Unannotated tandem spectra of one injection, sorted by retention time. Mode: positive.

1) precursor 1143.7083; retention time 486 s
       mz         I
-------------------
 481.2825        31
 482.2851         9
 483.2882         2
 685.4325       100
 686.4362        53
 687.4384        13
 688.4494         2

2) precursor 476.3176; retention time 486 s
       mz         I
-------------------
  60.0146         4
  95.0517         4
 103.9358         4
 106.0835         4
 133.0977         4
 139.1702         4
 147.1164        10
 159.0217         7
 159.1252         4
 162.0890         5
 162.1295         5
 201.1600         4
 220.1312         5
 221.0684         4
 231.9776         4
 235.0509        74
 236.0545        13
 251.0482         4
 259.1491         4
 268.7592         4
 291.0421         4
 291.1143        61
 292.1171        17
 304.1608         4
 309.1158         6
 347.1737       100
 348.1795        23
 349.1715         9
 393.2339         4
 403.2370         8
 404.2338         5
 430.8379         5
 459.2906         4
 474.3951         4

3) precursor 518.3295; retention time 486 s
       mz         I
-------------------
  58.0511         4
 107.0871         4
 111.1172         3
 133.1069         4
 141.0195         3
 145.1046         3
 147.1122         3
 148.1243         4
 159.0177         3
 162.1980         3
 169.0160         3
 217.0327         3
 231.0993         3
 234.9183         4
 235.0505        32
 236.0529         5
 237.1169         3
 279.1225         3
 291.1143        17
 292.1234         7
 292.8341         4
 292.9771         4
 299.2723         3
 318.7547         3
 326.8902         4
 347.1739        42
 348.1774        13
 365.2003         3
 378.2470         3
 403.3109         4
 427.0784         3
 447.2732         3
 471.3161         4
 479.0564         3
 481.2818       100
 515.4470         3

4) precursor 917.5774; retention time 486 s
       mz         I
-------------------
  95.0148        17
 140.1864        18
 166.1559        18
 214.0405        19
 223.1299        17
 234.2142        19
 251.1609        20
 252.1558        25
 253.1714        38
 254.1723        18
 255.0609        17
 255.1182        17
 256.1269        18
 256.2033       100
 257.1344        21
 257.2080        25
 258.1830        40
 259.1574        30
 338.9540        17
 347.1819        38
 348.1723        26
 349.1681        19
 403.2398        33
 423.2740        17
 453.9421        23
 457.3391        31
 457.4060        20
 459.2950        23
 459.3752        17
 511.3001        17
 527.3105        18
 657.9677        21
 677.9824        21
 685.4315        34
 789.9922        42
 914.6016        20

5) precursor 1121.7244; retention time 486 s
       mz         I
-------------------
 138.1413        21
 145.1046        14
 219.1814        19
 226.9562        15
 259.1748        16
 320.8599        15
 340.2598        16
 376.9514        15
 417.7598        20
 439.2027        26
 439.3863        17
 445.7423        15
 453.7919        14
 455.2006        16
 455.3345        22
 457.3405        16
 457.3654        16
 459.3587        16
 460.2466        15
 461.3271        19
 461.3695        32
 495.2627        47
 496.2688        53
 510.8411        14
 525.3926        15
 551.3296        41
 552.3322        21
 553.3283        25
 607.3870        70
 608.3939        44
 619.3589        14
 663.2747        17
 663.4518       100
 664.4569        36
 685.4268        26
 786.9420        14

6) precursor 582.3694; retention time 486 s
       mz         I
-------------------
  83.0489        14
 106.0630        17
 107.0739        19
 108.0689        13
 111.0816        14
 122.0945       100
 123.0929        27
 124.0856        52
 129.0576        14
 219.1669        33
 228.0955        16
 231.1084        16
 233.0885        14
 248.1188        14
 268.2048        14
 269.8665        16
 279.1724        14
 293.1850        14
 295.2778        14
 298.1749        15
 300.1889        16
 303.1793        18
 305.1822        25
 323.1978        13
 343.1775        14
 347.1637        22
 396.0728        14
 412.3223        14
 413.1512        18
 445.9945        13
 505.3497        13
 539.4222        35
 568.4924        14
 579.3694        15
 580.3705        14

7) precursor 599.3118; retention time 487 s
       mz         I
-------------------
  95.0867        74
 107.0801        88
 131.0802        71
 132.0917        84
 137.0231        88
 155.0690        79
 161.1301        76
 186.0855        90
 205.0011        71
 214.1309        84
 224.8339        78
 234.0194        78
 283.2746        83
 303.1794        86
 321.1295        83
 339.9480        97
 370.8860        71
 401.2871        79
 402.1887        74
 403.2632        78
 411.1755        74
 433.7349        81
 435.0832        78
 444.2604        95
 451.8100        72
 473.3105        74
 574.4832        69
 580.0304        88
 596.3931        74
 596.7200        74
 597.3085       100
 597.3891        78
 597.5760        71

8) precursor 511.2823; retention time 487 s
       mz         I
-------------------
 105.0692        15
 121.0964        10
 125.0220        10
 133.0869        13
 133.1047        11
 135.1146        10
 149.1289         9
 158.9722        11
 159.1131        12
 163.1449         9
 181.0803        13
 204.1806        13
 206.0620        12
 227.8913        12
 237.1323         9
 271.1105         9
 271.7992        10
 285.8195        14
 287.2784        10
 306.2438        10
 337.8082        10
 345.2049        11
 349.3145         9
 378.1853         9
 419.4297        14
 424.2862        12
 427.8852        12
 466.3130        11
 475.4346         9
 508.3408         9
 508.4061         9
 509.2627        10
 509.3067        16
 509.3747        10
 509.4823        11
 511.2889       100

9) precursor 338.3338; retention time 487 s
       mz         I
-------------------
  68.8809        44
  86.8814        43
  93.0693        52
  95.0828        53
  97.1002        91
 101.1147        42
 105.1304        20
 107.0857        51
 112.1119        37
 113.0877        45
 124.1090        34
 135.1100        47
 149.1314        35
 152.1434        26
 170.1591        57
 185.1174        43
 218.0691        36
 218.8781        35
 240.1455        12
 250.2586        24
 257.2668       100
 264.1103        46
 277.2835        33
 282.0967        25
 294.2323        30
 297.1964        50
 297.3096        10
 301.1485        48
 312.1093        10
 322.2969        21
 332.0711        40
 338.3371        23

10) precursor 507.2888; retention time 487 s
       mz         I
-------------------
 109.0956        15
 111.9076        19
 121.1073        15
 133.1001        12
 158.9671        17
 161.1402        15
 175.0252        15
 175.1411        15
 189.0293        13
 202.1606        16
 226.9548        15
 233.0673        15
 259.0019        12
 265.0605        20
 266.0644        12
 275.0508        13
 304.1818        13
 313.2778        13
 321.1238        12
 334.1381        12
 348.3479        13
 375.1954        17
 377.1854        12
 378.2000        14
 403.2751        15
 434.2698        14
 441.3287        11
 449.2287        13
 450.2924        15
 456.7394        20
 465.3144        12
 468.0381        12
 489.4897        16
 504.5136        11
 505.1487        15
 505.3336       100

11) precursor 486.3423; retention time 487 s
       mz         I
-------------------
  95.0875        78
 105.0733        85
 109.1019        52
 116.0532        67
 119.0853        75
 123.1162        63
 137.1279        64
 149.1348        76
 160.9836        70
 163.1526        85
 182.9035        60
 201.1657        82
 203.1750        72
 223.0795        75
 225.1264        52
 228.1287        70
 229.1942        82
 231.2266        60
 233.1798        81
 245.1495        75
 250.1421        61
 259.1557        66
 261.0753        55
 268.7920        58
 312.2359        52
 321.1274       100
 374.1988        60
 375.2284        67
 377.1829        57
 406.7881        51
 445.5073        51
 483.3718        61
 483.5060        55
 484.3789        93
 484.5088        55
 484.8111        61

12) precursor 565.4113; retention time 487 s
       mz         I
-------------------
  95.0847        11
 114.1378        14
 158.9646        10
 171.1471        10
 203.1353        10
 213.1214        11
 214.1076        10
 226.9589        14
 227.1737        13
 241.2015        10
 272.2522        12
 282.2839        13
 309.3201        13
 311.2975        12
 331.2049        14
 363.1684        10
 381.8247        10
 407.2860        12
 414.8929        13
 415.3795        11
 426.2605        12
 443.3589        12
 452.3051        12
 481.2591        10
 497.2795        14
 515.4944        14
 519.4426        10
 523.2054        10
 523.4299        12
 527.4250        12
 531.6388        10
 540.5514        15
 562.3350        12
 562.4081        13
 562.7004        11
 563.3716       100

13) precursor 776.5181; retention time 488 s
       mz         I
-------------------
 101.0604        17
 114.0899        17
 115.0946        14
 116.1046        14
 194.0814        15
 234.1777        15
 262.1892        15
 284.9117        14
 291.2356        17
 307.1152        19
 328.0862        15
 363.1456        18
 383.1324        24
 415.9436        17
 437.1656        17
 439.1964        42
 444.2934        17
 444.3318        16
 444.8060        21
 452.2839        14
 478.2423        15
 495.2636       100
 496.2690        56
 507.2264        15
 551.3247        46
 604.5588        15
 607.3960        36
 608.3959        33
 663.4483        28
 664.4187        23
 664.4683        16
 683.0945        16
 757.7488        16
 773.5134        18
 774.4631        16
 775.0004        17

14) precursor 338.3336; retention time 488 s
       mz         I
-------------------
  76.0111        37
  97.0983        51
 109.1062        40
 110.0709        36
 111.0789        33
 125.0912        41
 129.0692        50
 129.1212        25
 135.1171       100
 136.1068        26
 149.1311        36
 156.1642        45
 161.1101        34
 168.9930        34
 184.8930        33
 185.1150        23
 186.0884        29
 200.1228        37
 205.2003        30
 207.8863        32
 219.2172        37
 227.1770        43
 237.1479        36
 254.2832        28
 256.2681        41
 257.2658        42
 261.2429        38
 264.1786        34
 268.1336        35
 271.1109        43
 296.3352        37
 304.1406        25
 311.1154        50
 321.2298        29
 324.1545        25
 328.0795        29

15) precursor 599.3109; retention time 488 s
       mz         I
-------------------
 114.0955        50
 120.0845        35
 135.1171        37
 137.1351        60
 149.1340        34
 152.0258        32
 158.9626        34
 173.0823        38
 184.8903        44
 186.0884        42
 187.1461        43
 205.1661        32
 222.8658        37
 224.8192        39
 230.1144        35
 255.2458        42
 263.1444        32
 283.2685        46
 315.2329        37
 322.2687        41
 338.6872        47
 341.3554        34
 353.6846        51
 373.1938        34
 406.3994        37
 428.1452        49
 441.2415        36
 441.3460        38
 537.5345        41
 541.7976        33
 559.3830        42
 574.2407        42
 596.3805        42
 596.5895        34
 597.4055        37
 597.5233       100

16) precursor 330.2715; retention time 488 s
       mz         I
-------------------
  88.0411         5
  91.0527        10
 103.9319         4
 108.8984         5
 120.8754         5
 124.0094         5
 154.0621         5
 156.1095         4
 163.9418         6
 174.1270         4
 189.1223        11
 202.1270         9
 203.0335         5
 208.9120         5
 216.1308         5
 230.1534        10
 233.1718         6
 237.8933         5
 240.2678         5
 241.2791         6
 244.1548         5
 245.1768        21
 258.1845         7
 258.2213         5
 260.0022         5
 265.9479         5
 275.2229         5
 276.2905         5
 290.0924         5
 290.7030         5
 298.1652         5
 299.2178         4
 300.2339        14
 301.2319         9
 314.2451       100
 315.2519        23

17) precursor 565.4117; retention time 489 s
       mz         I
-------------------
  95.0810        21
 105.0714        13
 123.1207        14
 133.1009        11
 147.1186        13
 157.1033        14
 162.0969        15
 184.9634        14
 215.1897        13
 225.1208        12
 281.1918        10
 282.2799        24
 310.3127        11
 317.1866        12
 325.3492        13
 331.1655        11
 363.1916        12
 369.3166        11
 374.3020         9
 422.3293         9
 429.2579        12
 441.3209        11
 455.8731        10
 485.2414        11
 507.3751        11
 521.3457        11
 524.4224        10
 527.3344         9
 532.4980         9
 550.5611         9
 551.4535        10
 554.0646         9
 562.8697        12
 562.9263        10
 563.3741       100
 563.8618        25

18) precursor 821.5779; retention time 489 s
       mz         I
-------------------
  50.0536        14
  53.9820        16
 123.8410        15
 140.9063        13
 156.9162        16
 158.0951        33
 159.1079        15
 160.1176        24
 161.1068       100
 162.1264        29
 163.1045        17
 167.0554        13
 221.8300        13
 289.0966        17
 308.1839        12
 416.9880        14
 423.8031        13
 429.2620        12
 439.1952        16
 452.2930        13
 485.3203        16
 488.3329        14
 488.8300        13
 490.3891        13
 495.2494        16
 542.7895        16
 564.6277        19
 601.2999        14
 685.4278        53
 686.4509        28
 687.4500        26
 751.5168        15
 785.5594        13
 799.5565        14
 802.5251        14
 816.2225        15

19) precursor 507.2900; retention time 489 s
       mz         I
-------------------
  79.9835        12
 121.0790        14
 122.0995        16
 133.0865        13
 143.0812        14
 144.0811        13
 172.1069        13
 199.1301        14
 216.9334        13
 240.2322        11
 245.1779        18
 265.9576        12
 271.0945        11
 273.2124        13
 275.1767        12
 285.0297        13
 287.8897        11
 305.1584        16
 310.2243        14
 310.8311        14
 325.1801        11
 331.2053        13
 332.1006        12
 341.8079        18
 378.1819        11
 402.8601        15
 414.0182        13
 419.2386        13
 421.2134        11
 463.3013        11
 466.2921        14
 490.4243        12
 504.4696        11
 505.3363       100
 505.4320        13
 507.2926        28

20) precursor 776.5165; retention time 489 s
       mz         I
-------------------
 108.0836        33
 109.0771        31
 114.0908        67
 115.0791        38
 116.1021        42
 118.0863        35
 138.1299        41
 147.0606        35
 169.0396        33
 262.1670        31
 263.9393        34
 315.1516        33
 400.1880        32
 439.2010        97
 440.2186        44
 441.1996        31
 444.3072        35
 444.8024        31
 495.2655       100
 495.3380        33
 496.2697        57
 497.2727        51
 498.2082        36
 519.2300        31
 545.3057        36
 551.3292        94
 551.7059        35
 552.3221        44
 552.3589        56
 553.3503        37
 607.3972        94
 609.3728        42
 663.4384        51
 689.6292        34
 693.4553        30
 726.4555        31

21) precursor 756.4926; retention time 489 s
       mz         I
-------------------
  93.0598        33
  94.0645       100
 102.0977        27
 160.1213        30
 186.8903        30
 202.1270        41
 219.1523        30
 226.9341        27
 229.0709        30
 237.0591        36
 239.9577        30
 250.1739        43
 277.6950        39
 294.1713        27
 331.1365        33
 344.9502        36
 386.3500        36
 423.2870        40
 424.2827        31
 503.3035        34
 504.4651        28
 508.3349        36
 532.3511        36
 538.4209        30
 596.4194        34
 607.4014        38
 608.3730        28
 636.6174        27
 671.4462        30
 685.4318        62
 686.4358        56
 687.4515        29
 732.4601        38
 739.1440        33
 753.9468        30
 754.4605        29

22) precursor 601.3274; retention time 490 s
       mz         I
-------------------
  96.0889        75
 107.9636        74
 136.1230        70
 137.1304        60
 173.0927        63
 201.1207        60
 202.1070        56
 236.0487        66
 284.8213        73
 309.1138        58
 331.2703        53
 335.3328        55
 367.2957        79
 406.2106        62
 415.2054        55
 424.2045        58
 429.2865        59
 438.1778        59
 462.8556        56
 469.2148        53
 490.3976        75
 496.2861        58
 502.3035        53
 528.1388        84
 533.2926        55
 537.9958        58
 542.4693        55
 551.2896        56
 561.3923        56
 582.6030        62
 584.3434        60
 598.8665        59
 599.3292        95
 599.3364        70
 599.4982       100

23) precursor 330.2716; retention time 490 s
       mz         I
-------------------
 107.9222         8
 136.0812         9
 140.1088         8
 146.0606         8
 148.1075        10
 170.9677        11
 171.9032         9
 174.0901        10
 182.1104         9
 185.1961         8
 193.0763        10
 202.1284        10
 217.1414        10
 225.0311        11
 230.1612        23
 230.1928         9
 231.1611        10
 232.1652        16
 240.2706         9
 245.1718        11
 258.1898        14
 263.7516         9
 274.2198         8
 284.1901         8
 284.9422        10
 289.1980         8
 298.0413        11
 299.2197        14
 299.3726         9
 300.2310        26
 301.2213         9
 306.1813        10
 314.2473       100
 315.2552        45
 324.2618         9
 328.2560         9

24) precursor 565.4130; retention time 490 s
       mz         I
-------------------
  95.0867        11
 105.0713        11
 109.1019        13
 116.0683        13
 119.0789        10
 131.0826        14
 134.0641        10
 163.1069        10
 176.1488        10
 197.0906        11
 211.1705        14
 219.1744        11
 226.9560        20
 269.2394        11
 300.1617        16
 307.0108        11
 322.1006        10
 339.3907        13
 352.1738        11
 361.2519        11
 366.1599        11
 369.2165        10
 369.4197        12
 453.3177        10
 467.3627        13
 480.7880        10
 509.3987        13
 522.3912        11
 523.4017        16
 525.4263        10
 526.2651        11
 562.3406        11
 562.3973        10
 563.3718       100
 563.4265        10
 563.4370        17

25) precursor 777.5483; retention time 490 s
       mz         I
-------------------
  83.9347        21
 114.0869        22
 135.0130        32
 145.9547        22
 157.1007        23
 223.0648        21
 226.9520        32
 233.1681        22
 289.2048        21
 307.1097        37
 308.1278        25
 316.1239        24
 322.2614        25
 341.1309        26
 439.1880        29
 451.4381        24
 495.1694        21
 495.2641       100
 496.2567        30
 505.2743        25
 534.4975        22
 537.4512        21
 551.3261        49
 569.3620        24
 600.1775        22
 601.3141        21
 606.8420        21
 607.3782        29
 608.3870        23
 609.3763        21
 620.6681        22
 653.8976        21
 663.4606        35
 664.4397        21
 775.0342        25
 775.5386        23

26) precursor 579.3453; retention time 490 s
       mz         I
-------------------
 129.9961        12
 145.9620        14
 147.1185        12
 183.0247        13
 215.1458        14
 215.2684        15
 259.0543        30
 275.1204        14
 314.2369        14
 315.1162        25
 316.1224        19
 330.0940        13
 337.0990        38
 338.1066        36
 356.2343        14
 371.1829        20
 372.1715        14
 393.1602        76
 394.1662        17
 396.1699        12
 449.2221        99
 450.2274        61
 452.2674        13
 498.9590        12
 505.2893       100
 506.2767        51
 506.2865        41
 507.3255        16
 533.8397        14
 534.3871        14
 535.3814        12
 539.4186        12
 545.3333        12
 560.4919        12
 576.5129        12
 577.3661        15

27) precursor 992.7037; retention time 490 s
       mz         I
-------------------
  95.0401        12
 157.1007        15
 175.1386        10
 201.0191        10
 243.9607        10
 244.1441        17
 250.7565        16
 260.1052        10
 265.9607        10
 280.8814        17
 283.1844        10
 291.3309        16
 312.2818        10
 314.2475        13
 326.2828        11
 330.2088        13
 330.2762       100
 331.2268        13
 331.2808        31
 331.3790        11
 333.3384        11
 357.8703        10
 371.2275        11
 413.2731        10
 419.2669        14
 488.8517        10
 509.8436        11
 601.3353        20
 602.3477        18
 648.4276        18
 685.4344        15
 685.4849        11
 699.4534        10
 751.5054        13
 845.7581        10
 992.7116        11

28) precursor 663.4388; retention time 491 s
       mz         I
-------------------
 117.0351         6
 132.9922         6
 147.1183         6
 189.0594         6
 200.8806         6
 307.1081        16
 327.0782        22
 328.0782        14
 349.4147         6
 363.1682         9
 373.6931         7
 383.1389        47
 384.1421        12
 385.1378        10
 439.0599         6
 439.2015        52
 440.2026        15
 488.3232         7
 489.3530         7
 495.2629       100
 496.2690        41
 496.5294         6
 551.3265        67
 551.7792         6
 552.3276        29
 553.3279         7
 554.3401         7
 590.3530         6
 592.4585         6
 607.3857        18
 608.3953         7
 654.0852         8
 658.7614         6
 660.4651         6
 661.4567        17
 663.4473        10

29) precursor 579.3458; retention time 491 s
       mz         I
-------------------
  94.0646        37
 105.0712        36
 119.0831        28
 122.0927        25
 123.1153        28
 130.0272        25
 135.0105        33
 149.1313        27
 161.1300        28
 172.0857        30
 173.1212        27
 183.0111        30
 207.1691        34
 215.1017        34
 245.1338        28
 252.1449        27
 252.8724        25
 266.0058        25
 316.1151        25
 328.8544        32
 337.0983        45
 370.3762        30
 371.1849        25
 393.1559       100
 394.1640        47
 395.1624        40
 399.3436        34
 428.2598        26
 449.2229        69
 449.4817        26
 450.2320        80
 505.2851        85
 506.2891        45
 535.3071        28
 539.4244        28
 579.3394        34

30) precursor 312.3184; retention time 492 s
       mz         I
-------------------
  58.9585         8
  92.0620        22
 115.8795        30
 121.0871        30
 126.9970        20
 128.1480        24
 135.1146        22
 168.9927         7
 171.1041        21
 180.0826        19
 182.0807        19
 185.1165        27
 188.1000        25
 196.1163        13
 197.1155        23
 198.1312        29
 199.1354        25
 207.0946        18
 207.1318        19
 209.1072        19
 210.1130        23
 212.1403        28
 212.8686         7
 214.2240        23
 222.1143        14
 228.2278         8
 254.1844        14
 255.1214        22
 268.1103        25
 269.0954        23
 282.1801        15
 294.1913        15
 294.3141        14
 296.1815        28
 296.2363        16
 312.3213       100

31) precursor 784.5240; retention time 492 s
       mz         I
-------------------
  93.0519        12
 106.0610         9
 122.0312        12
 122.0966       100
 123.0958        19
 124.0850        19
 125.0962        12
 129.9864         9
 158.9595         9
 169.0807         9
 175.1331         9
 305.1129         8
 315.1051         9
 329.3238         9
 378.7350        10
 397.2343         9
 432.1072        11
 447.3490         9
 474.3848         9
 495.2661        38
 511.3946         9
 551.3226        22
 565.3505         9
 568.8580        10
 569.8791         9
 575.8864        10
 576.4262        10
 581.4307        10
 607.3900        19
 618.4578         9
 630.3193        10
 634.9149         9
 663.4416         9
 773.4051         8
 781.5273        16
 781.6746         9

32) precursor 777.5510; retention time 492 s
       mz         I
-------------------
 108.0793        16
 132.9853        16
 158.9618        15
 173.1082        17
 221.0743        16
 233.2253        14
 269.1147        18
 285.0023        14
 288.3048        18
 304.0049        19
 339.6617        18
 354.1969        15
 360.3290        16
 376.1017        15
 382.2680        15
 394.2662        14
 438.2838        14
 439.2089        29
 439.2996        15
 439.3613        16
 440.2027        15
 443.3195        20
 443.3462        26
 495.2692        15
 496.2610        18
 502.1601        21
 507.1097        15
 551.3251        22
 552.3877        15
 605.4055        15
 607.3727        22
 657.4236        15
 691.9611        16
 707.1749        16
 774.5735        15
 777.5613       100

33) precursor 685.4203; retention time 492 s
       mz         I
-------------------
 122.0599        82
 186.0883        74
 206.1707        76
 253.1291        69
 287.1538        58
 321.7113        72
 333.0949        77
 345.1977        58
 365.7943        59
 372.2405        58
 407.8086        68
 410.7682        73
 464.4198        57
 466.8249        73
 494.4034        61
 513.3279        69
 519.2569        64
 524.3399        61
 538.5406        77
 552.8467        58
 561.3450        59
 563.8566        74
 565.4457        59
 566.6390        58
 603.2092        70
 620.5341        58
 635.8086        82
 639.4373        57
 648.8330        72
 649.5328        66
 665.6099        59
 669.5439        65
 682.7620        57
 683.3559        61
 683.4120       100

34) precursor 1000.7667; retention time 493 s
       mz         I
-------------------
 163.1501         2
 253.7279         2
 331.7631         2
 363.1741         2
 383.1385         6
 384.1377         2
 439.2041        22
 440.2047         5
 441.2148         2
 481.0804         2
 495.2643       100
 496.2684        25
 496.3304         2
 496.7429         2
 497.2673         9
 498.2703         3
 540.5517         2
 541.6814         2
 551.3257        74
 552.3309        38
 553.3377         8
 554.3459         3
 607.3892        83
 608.3912        36
 608.7078         2
 609.3948         6
 609.4641         3
 663.4531        44
 664.4545        34
 665.4515         4
 665.5842         3
 666.4707         2

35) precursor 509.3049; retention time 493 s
       mz         I
-------------------
 107.0884        32
 109.0998        32
 117.0998        28
 121.1052        27
 123.1155        61
 167.0784        29
 171.1426        25
 173.1301        32
 173.1607        30
 183.1891        25
 184.8901        25
 209.1421        28
 243.7275        28
 280.8780        34
 284.8716        25
 287.1729        32
 288.1691        30
 298.2096        27
 323.0980        25
 325.2697        29
 340.3042        25
 377.2940        36
 381.1951        26
 436.2674        25
 438.2985        25
 447.2779        25
 470.3399        26
 470.3752        26
 474.1815        25
 492.3167        30
 492.4050        25
 501.8262        43
 506.3292        41
 507.3342       100
 507.4291        44

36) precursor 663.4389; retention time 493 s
       mz         I
-------------------
 121.0636        11
 129.9910        11
 133.1048        10
 135.0811        20
 161.0564        11
 163.1857        14
 174.1338        11
 176.1462        11
 177.1319        17
 179.0707        11
 189.0582        12
 207.0681        20
 209.1072        11
 213.1331        11
 220.1699        12
 225.0735        11
 226.0742        11
 279.0596        13
 307.2200        11
 324.3254        18
 325.3307        11
 327.0745        26
 370.3421        12
 383.1333        33
 439.2022        59
 440.2105        11
 489.3225        11
 495.2612       100
 496.2705        14
 537.3819        13
 551.3323        54
 552.3245        15
 553.3195        12
 601.4417        13
 607.3987        22
 661.4617        55

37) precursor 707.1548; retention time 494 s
       mz         I
-------------------
  98.0676        43
 149.0440        42
 170.0139        41
 173.8109        33
 191.9913        34
 224.0155        36
 225.0477        55
 249.2460        33
 282.0504        84
 283.0430        57
 285.0131        41
 287.0064        52
 298.0860        45
 299.0678        54
 300.0630        55
 355.0688        48
 356.0624        67
 357.0652       100
 358.0675        58
 361.0338        53
 372.0965        45
 373.1069        35
 380.2322        40
 439.2065        59
 475.2746        33
 495.2820        36
 496.2655        35
 551.3298        33
 586.7806        40
 619.5382        36
 652.1685        34
 699.7104        36
 703.7819        41
 704.4210        50
 705.4636        50
 705.4923        78

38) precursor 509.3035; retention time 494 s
       mz         I
-------------------
 109.0978        58
 135.1208        67
 147.0775        54
 152.8810        61
 170.0139        69
 171.8250        50
 184.1035        58
 187.1406        50
 189.1637        68
 206.1111        53
 213.1623        51
 243.1202        60
 250.1392        51
 284.1130        50
 287.1843        54
 289.0952        64
 292.1571        61
 297.2619        51
 301.1385        56
 305.1925        67
 312.2467        61
 318.1762        65
 318.7730        56
 333.2331        57
 335.1437        76
 338.1781        49
 345.1276        51
 351.3078        51
 361.1385        54
 362.8047        64
 380.2710        69
 438.4612        64
 444.7939        54
 468.3271        62
 492.3523        78
 507.3260       100

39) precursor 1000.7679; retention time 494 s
       mz         I
-------------------
 133.8591         8
 157.1007         8
 181.0966         9
 198.1483         8
 222.1620         9
 264.0330         8
 282.0502         7
 316.7010         9
 327.0635         7
 339.2624         7
 357.0764         9
 363.1677         8
 372.4366         9
 439.2010        50
 440.2046         8
 441.2075         9
 448.1288        10
 488.4119         8
 495.2630       100
 496.2645        51
 497.2747        10
 510.3247         8
 551.3256        83
 552.3347        40
 553.3413        12
 607.3911        61
 608.1863         8
 608.3950        38
 609.3997        16
 610.4073        12
 618.3993         8
 663.4495        80
 664.4499        28
 665.4521        17
 765.4671         8
 940.6108         8

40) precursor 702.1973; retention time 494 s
       mz         I
-------------------
  66.0236        14
 132.0346        15
 147.0625        24
 149.0437        41
 207.0322        74
 223.0637        42
 224.0617        18
 225.0427        40
 226.0438        18
 251.2517        15
 266.9987        59
 267.9983        14
 268.9977        15
 281.0531        75
 282.0514        30
 283.0464        22
 285.0076        35
 287.0052        16
 297.0794        16
 299.0601        70
 299.8998        15
 300.0614        17
 301.0579        15
 324.9817        22
 341.0182        23
 343.0148        19
 355.0674       100
 356.0683        42
 357.0733        32
 359.0248        51
 360.0213        35
 361.3253        15
 362.0469        20
 371.0983        26
 430.1008        20
 700.4698        24

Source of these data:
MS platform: maXis
Study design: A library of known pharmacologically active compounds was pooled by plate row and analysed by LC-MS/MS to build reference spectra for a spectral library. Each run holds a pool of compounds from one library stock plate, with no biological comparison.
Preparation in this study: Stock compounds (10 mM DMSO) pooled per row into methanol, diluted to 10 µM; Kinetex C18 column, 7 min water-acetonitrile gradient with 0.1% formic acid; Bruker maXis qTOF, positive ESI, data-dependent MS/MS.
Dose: 10 µM
Extract: methanol
Run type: standard
Data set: NIH Pharmacologically Active Library
